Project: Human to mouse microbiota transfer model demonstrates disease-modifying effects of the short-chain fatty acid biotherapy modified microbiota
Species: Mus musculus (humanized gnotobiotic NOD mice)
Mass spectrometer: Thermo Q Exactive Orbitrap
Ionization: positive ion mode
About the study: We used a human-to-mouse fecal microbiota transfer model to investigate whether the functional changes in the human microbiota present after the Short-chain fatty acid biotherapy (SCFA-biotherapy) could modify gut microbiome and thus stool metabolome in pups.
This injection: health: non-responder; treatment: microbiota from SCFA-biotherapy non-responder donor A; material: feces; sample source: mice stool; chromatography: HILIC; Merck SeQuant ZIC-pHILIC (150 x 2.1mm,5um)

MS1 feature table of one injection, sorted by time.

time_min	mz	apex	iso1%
5.01	444.212	1.2e6	-
5.01	418.150	1.2e6	-
5.01	363.238	1.1e6	-
5.01	362.196	1.0e6	-
5.03	389.171	2.0e6	-
5.03	408.213	1.9e6	-
5.04	335.160	2.1e6	-
5.04	318.204	1.7e6	-
5.04	333.145	1.5e6	-
5.04	228.196	1.4e6	-
5.04	320.163	1.3e6	-
5.04	450.224	1.2e6	-
5.06	435.224	1.7e6	-
5.06	298.177	1.1e6	-
5.07	232.155	1.5e6	-
5.07	373.141	1.2e6	-
5.09	249.126	2.2e6	-
5.09	357.300	1.2e6	-
5.10	355.187	3.5e6	-
5.10	450.176	3.3e6	44
5.10	377.192	2.4e6	-
5.10	394.150	1.9e6	-
5.10	288.123	1.1e6	-
5.10	297.243	1.1e6	-
5.10	426.175	1.0e6	-
5.12	309.158	1.8e6	-
5.13	239.139	3.8e6	-
5.13	278.197	2.1e6	-
5.13	299.126	1.3e6	-
5.13	448.220	1.3e6	-
5.13	351.253	1.2e6	-
5.13	658.200	1.1e6	-
5.15	360.144	1.1e6	-
5.15	332.150	1.0e6	-
5.15	375.189	1.0e6	-
5.16	229.155	3.9e6	-
5.16	269.175	3.7e6	-
5.16	506.280	3.2e6	-
5.16	283.129	2.0e6	-
5.16	288.193	1.4e6	-
5.16	177.055	1.1e6	-
5.16	328.175	1.1e6	-
5.16	435.180	1.1e6	-
5.18	377.170	3.4e6	-
5.18	394.197	1.6e6	-
5.18	408.312	1.3e6	-
5.18	421.207	1.2e6	-
5.18	384.165	1.1e6	-
5.19	369.166	1.3e6	-
5.19	438.177	1.1e6	-
5.19	300.193	1.1e6	-
5.19	359.182	1.0e6	-
5.21	311.161	2.7e6	-
5.21	406.150	1.8e6	-
5.21	376.140	1.7e6	-
5.21	259.129	1.1e6	-
5.22	210.113	3.7e6	-
5.22	420.167	1.8e6	-
5.22	380.171	1.8e6	-
5.22	274.177	1.2e6	-
5.22	276.123	1.2e6	-
5.22	329.151	1.1e6	-
5.22	330.154	1.1e6	-
5.24	304.188	1.6e6	-
5.24	422.145	1.4e6	-
5.24	442.206	1.2e6	-
5.24	261.145	1.1e6	-
5.24	312.159	1.0e6	-
5.24	409.166	1.0e6	-
5.25	295.166	4.0e6	-
5.25	217.155	3.9e6	-
5.25	195.123	3.6e6	-
5.25	353.172	2.2e6	-
5.25	263.103	2.2e6	-
5.25	423.179	1.4e6	-
5.25	404.172	1.4e6	-
5.25	326.208	1.1e6	-
5.27	327.155	2.2e6	-
5.27	365.171	1.5e6	-
5.27	422.182	1.3e6	-
5.27	246.124	1.1e6	-
5.28	237.124	2.6e6	-
5.28	243.134	2.4e6	-
5.28	341.171	2.2e6	-
5.28	324.158	2.1e6	-
5.28	367.151	1.8e6	-
5.28	327.108	1.7e6	-
5.28	324.108	1.5e6	-
5.28	254.114	1.5e6	-
5.28	273.124	1.3e6	-
5.28	418.205	1.2e6	-
5.28	329.171	1.2e6	-
5.28	291.134	1.2e6	-
5.28	339.127	1.2e6	-
5.28	185.081	1.1e6	-
5.28	391.153	1.1e6	-
5.30	188.129	2.5e6	-
5.30	297.181	1.9e6	-
5.30	410.181	1.2e6	-
5.30	448.161	1.1e6	-
